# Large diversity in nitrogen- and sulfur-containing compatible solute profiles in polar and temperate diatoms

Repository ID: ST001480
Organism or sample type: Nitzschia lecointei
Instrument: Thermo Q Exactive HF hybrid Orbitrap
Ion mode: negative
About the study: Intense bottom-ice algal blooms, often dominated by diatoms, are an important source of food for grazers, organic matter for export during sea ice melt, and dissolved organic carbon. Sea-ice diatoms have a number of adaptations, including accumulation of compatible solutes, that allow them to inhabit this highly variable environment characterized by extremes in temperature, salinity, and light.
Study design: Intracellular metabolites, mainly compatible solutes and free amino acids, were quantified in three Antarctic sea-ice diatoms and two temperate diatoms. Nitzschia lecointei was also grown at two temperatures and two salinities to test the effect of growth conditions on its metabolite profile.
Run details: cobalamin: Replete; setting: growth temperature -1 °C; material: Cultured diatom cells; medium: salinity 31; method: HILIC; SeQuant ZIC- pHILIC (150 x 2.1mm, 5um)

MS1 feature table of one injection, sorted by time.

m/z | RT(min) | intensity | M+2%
164.035 | 10.65 | 1.9e5 | -
65.997 | 10.65 | 1.7e5 | -
409.160 | 10.66 | 2.6e5 | -
191.038 | 10.66 | 2.1e5 | -
136.032 | 10.66 | 8.4e4 | -
93.045 | 10.68 | 2.5e5 | -
295.049 | 10.68 | 1.6e5 | -
373.027 | 10.68 | 8.3e4 | -
316.163 | 10.69 | 1.7e5 | -
113.023 | 10.69 | 1.4e5 | -
284.268 | 10.71 | 9.5e4 | -
329.025 | 10.72 | 2.1e5 | -
111.068 | 10.72 | 1.2e5 | -
155.946 | 10.74 | 4.3e5 | -
77.968 | 10.74 | 2.8e5 | -
112.039 | 10.74 | 1.8e5 | -
95.975 | 10.74 | 1.6e5 | -
167.012 | 10.74 | 1.4e5 | -
174.954 | 10.75 | 6.8e5 | -
156.943 | 10.75 | 3.3e5 | -
210.931 | 10.75 | 2.8e5 | -
96.984 | 10.77 | 2.7e5 | -
78.966 | 10.77 | 2.6e5 | -
233.924 | 10.77 | 2.1e5 | -
177.041 | 10.77 | 1.6e5 | -
136.936 | 10.77 | 1.4e5 | -
212.938 | 10.77 | 1.1e5 | -
116.927 | 10.78 | 6.7e5 | -
310.902 | 10.78 | 4.3e5 | -
304.145 | 10.78 | 2.6e5 | -
171.011 | 10.78 | 2.4e5 | -
138.066 | 10.78 | 1.8e5 | -
179.056 | 10.78 | 1.2e5 | -
97.040 | 10.78 | 9.8e4 | -
181.014 | 10.80 | 3.1e5 | -
194.939 | 10.80 | 2.6e5 | -
227.424 | 10.80 | 1.8e5 | -
283.264 | 10.81 | 3.3e5 | -
286.912 | 10.81 | 2.4e5 | -
234.921 | 10.81 | 1.7e5 | -
313.931 | 10.81 | 1.3e5 | -
194.905 | 10.83 | 5.8e5 | -
208.934 | 10.83 | 5.7e5 | -
292.892 | 10.83 | 4.4e5 | -
317.055 | 10.84 | 2.3e5 | -
134.960 | 10.84 | 2.0e5 | -
72.992 | 10.84 | 1.2e5 | -
72.008 | 10.84 | 9.4e4 | -
235.953 | 10.86 | 2.7e5 | -
305.012 | 10.86 | 2.0e5 | -
89.023 | 10.86 | 1.6e5 | -
135.944 | 10.87 | 2.1e5 | -
113.035 | 10.89 | 2.6e5 | -
114.935 | 10.89 | 1.8e5 | -
61.017 | 10.90 | 2.9e5 | -
206.163 | 10.90 | 1.1e5 | -
171.138 | 10.90 | 8.2e4 | -
162.066 | 10.92 | 1.9e5 | -
60.975 | 10.92 | 1.5e5 | -
191.056 | 10.92 | 1.1e5 | -
117.928 | 10.93 | 1.0e5 | -
120.056 | 10.95 | 4.9e5 | -
161.045 | 10.95 | 4.5e5 | -
91.058 | 10.95 | 4.3e5 | -
147.067 | 10.95 | 2.4e5 | -
138.066 | 10.95 | 2.2e5 | -
149.046 | 10.95 | 1.3e5 | -
144.056 | 10.95 | 1.3e5 | -
187.061 | 10.95 | 1.1e5 | -
61.009 | 10.96 | 1.5e5 | -
115.075 | 10.96 | 1.1e5 | -
215.033 | 10.98 | 6.1e5 | -
80.916 | 10.98 | 3.0e5 | -
131.035 | 10.98 | 3.0e5 | -
78.918 | 10.98 | 2.5e5 | -
198.078 | 10.98 | 1.7e5 | -
146.071 | 10.98 | 1.4e5 | -
115.003 | 10.98 | 1.1e5 | -
173.045 | 10.98 | 1.1e5 | -
61.027 | 10.99 | 2.8e5 | -
143.107 | 10.99 | 1.1e5 | -
128.053 | 10.99 | 8.0e4 | -
313.113 | 11.01 | 6.2e5 | -
214.081 | 11.01 | 2.3e5 | -
325.126 | 11.03 | 2.7e5 | -
61.004 | 11.03 | 2.6e5 | -
73.028 | 11.03 | 1.2e5 | -
146.058 | 11.04 | 1.5e5 | -
299.098 | 11.04 | 1.2e5 | -
313.102 | 11.04 | 1.2e5 | -
176.056 | 11.04 | 1.2e5 | -
283.637 | 11.04 | 9.0e4 | -
167.043 | 11.06 | 6.1e5 | -
168.015 | 11.06 | 1.6e5 | -
188.056 | 11.07 | 4.0e5 | -
101.060 | 11.07 | 1.5e5 | -
230.039 | 11.07 | 1.3e5 | -
101.071 | 11.07 | 9.8e4 | -
320.027 | 11.07 | 9.7e4 | -
118.050 | 11.09 | 4.7e5 | -
215.067 | 11.09 | 3.8e5 | -
227.428 | 11.09 | 1.3e5 | -
60.869 | 11.13 | 4.0e5 | -
111.055 | 11.13 | 2.3e5 | -
68.013 | 11.16 | 4.1e5 | -
110.035 | 11.16 | 3.4e5 | -
107.043 | 11.16 | 3.4e5 | -
95.024 | 11.16 | 3.2e5 | -
124.051 | 11.16 | 2.6e5 | -
107.024 | 11.16 | 2.4e5 | -
147.066 | 11.16 | 2.3e5 | -
97.040 | 11.16 | 1.2e5 | -
173.082 | 11.16 | 1.2e5 | -
146.035 | 11.16 | 1.1e5 | -
61.004 | 11.18 | 2.5e5 | -
96.984 | 11.18 | 1.1e5 | -
162.066 | 11.19 | 2.2e5 | -
144.056 | 11.19 | 2.2e5 | -
189.078 | 11.19 | 1.8e5 | -
185.041 | 11.19 | 1.4e5 | -
166.022 | 11.19 | 9.1e4 | -
60.869 | 11.21 | 3.5e5 | -
207.036 | 11.21 | 1.5e5 | -
225.034 | 11.21 | 1.2e5 | -
141.000 | 11.21 | 1.2e5 | -
198.078 | 11.24 | 1.9e5 | -
143.107 | 11.24 | 1.2e5 | -
85.028 | 11.26 | 2.5e5 | -
100.039 | 11.26 | 9.1e4 | -
352.045 | 11.27 | 1.8e5 | -
60.869 | 11.29 | 6.3e5 | -
235.954 | 11.29 | 1.4e5 | -
164.071 | 11.30 | 4.5e5 | -
138.066 | 11.30 | 1.7e5 | -
108.019 | 11.30 | 1.0e5 | -
104.034 | 11.32 | 6.9e5 | -
145.051 | 11.32 | 5.9e5 | -
121.051 | 11.32 | 4.1e5 | -
82.029 | 11.32 | 3.8e5 | -
136.051 | 11.32 | 3.8e5 | -
61.027 | 11.32 | 2.8e5 | -
99.019 | 11.32 | 1.3e5 | -
61.115 | 11.33 | 6.3e5 | -
60.974 | 11.35 | 2.3e5 | -
344.006 | 11.35 | 1.6e5 | -
84.008 | 11.35 | 1.4e5 | -
88.003 | 11.35 | 1.1e5 | -
60.980 | 11.38 | 3.7e5 | -
61.004 | 11.38 | 2.9e5 | -
226.018 | 11.38 | 1.4e5 | -
61.017 | 11.39 | 6.3e5 | -
315.069 | 11.42 | 2.7e5 | -
114.935 | 11.42 | 2.2e5 | -
320.011 | 11.42 | 2.0e5 | -
101.060 | 11.42 | 1.4e5 | -
315.081 | 11.44 | 5.2e5 | -
61.004 | 11.44 | 3.1e5 | -
174.040 | 11.44 | 2.3e5 | -
105.045 | 11.46 | 6.9e5 | -
121.051 | 11.46 | 6.7e5 | -
168.027 | 11.46 | 6.1e5 | -
120.056 | 11.46 | 6.0e5 | -
131.034 | 11.46 | 5.4e5 | -
133.051 | 11.46 | 5.3e5 | -
171.067 | 11.46 | 4.9e5 | -
134.035 | 11.46 | 4.7e5 | -
157.051 | 11.46 | 4.7e5 | -
60.957 | 11.46 | 3.4e5 | -
112.998 | 11.46 | 1.2e5 | -
166.022 | 11.46 | 9.0e4 | -
343.995 | 11.47 | 6.3e5 | -
205.159 | 11.47 | 5.3e5 | -
186.025 | 11.47 | 3.7e5 | -
191.019 | 11.47 | 3.7e5 | -
147.042 | 11.47 | 1.8e5 | -
87.044 | 11.47 | 1.6e5 | -
293.100 | 11.48 | 1.3e5 | -
487.364 | 11.48 | 1.2e5 | -
202.003 | 11.48 | 1.2e5 | -
215.074 | 11.50 | 3.1e5 | -
210.059 | 11.50 | 2.8e5 | -
93.033 | 11.50 | 2.3e5 | -
167.011 | 11.51 | 1.7e5 | -
206.163 | 11.51 | 9.0e4 | -
192.988 | 11.53 | 2.7e5 | -
476.084 | 11.54 | 2.0e5 | -
575.199 | 11.54 | 1.6e5 | -
226.048 | 11.56 | 7.0e5 | -
152.995 | 11.56 | 6.4e5 | -
65.013 | 11.56 | 5.6e5 | -
428.109 | 11.56 | 4.7e5 | -
181.027 | 11.56 | 4.3e5 | -
241.072 | 11.56 | 2.6e5 | -
660.252 | 11.56 | 1.5e5 | -
173.083 | 11.56 | 9.7e4 | -
61.115 | 11.57 | 5.0e5 | -
60.869 | 11.57 | 4.8e5 | -
242.080 | 11.57 | 3.4e5 | -
96.968 | 11.57 | 3.3e5 | -
291.084 | 11.57 | 1.7e5 | -
